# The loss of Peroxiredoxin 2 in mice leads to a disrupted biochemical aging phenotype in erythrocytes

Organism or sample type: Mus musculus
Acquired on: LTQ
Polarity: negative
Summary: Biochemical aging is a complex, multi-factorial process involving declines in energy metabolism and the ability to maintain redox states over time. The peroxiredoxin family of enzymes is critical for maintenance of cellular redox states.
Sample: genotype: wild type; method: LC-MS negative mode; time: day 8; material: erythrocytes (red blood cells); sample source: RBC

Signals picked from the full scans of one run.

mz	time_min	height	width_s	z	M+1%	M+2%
364.9	0.54	1.4e4	2	1	13	6
530.8	0.55	4.5e4	2	1	7	4
265.0	0.56	4.3e5	3	1	4	-
339.0	0.56	1.0e5	3	1	8	-
132.1	0.56	9.9e4	3	-	-	-
450.8	0.57	2.5e4	2	-	-	-
370.9	0.57	1.3e4	2	-	-	-
185.0	0.58	1.5e5	3	1	5	-
167.1	0.58	2.9e4	3	1	10	-
282.9	0.59	3.0e4	2	-	-	-
362.8	0.59	3.0e4	2	-	-	-
169.0	0.60	8.6e4	3	1	5	-
259.1	0.60	5.8e4	3	1	9	8
380.7	0.60	2.5e4	2	-	-	-
285.0	0.60	1.7e4	3	-	-	-
269.0	0.60	1.4e4	3	-	-	-
460.5	0.60	1.3e4	2	-	-	-
143.0	0.61	7.0e4	5	1	8	-
586.4	0.61	4.5e4	2	1	4	6
171.1	0.61	3.6e4	3	-	-	-
356.9	0.61	3.6e4	3	-	-	-
454.7	0.61	3.4e4	3	-	-	-
364.7	0.61	3.3e4	3	-	-	-
229.1	0.61	2.9e4	3	-	-	-
267.0	0.61	2.4e4	4	-	-	-
552.5	0.61	2.4e4	2	1	14	-
130.1	0.61	1.9e4	3	-	-	-
187.1	0.61	1.7e4	3	-	-	-
424.7	0.61	1.3e4	3	-	-	-
195.0	0.61	3.4e5	3	-	-	-
292.8	0.61	1.7e5	3	-	-	-
390.7	0.61	1.4e5	3	-	-	-
488.5	0.61	9.1e4	2	-	-	-
560.4	0.61	1.5e4	3	-	-	-
650.5	0.61	1.3e4	2	1	22	-
506.1	0.62	3.4e4	2	-	-	-
603.6	0.62	2.3e4	2	-	-	-
252.6	0.62	1.4e4	2	-	-	-
708.7	0.64	3.5e4	1	-	-	-
207.0	0.64	2.4e4	2	-	-	-
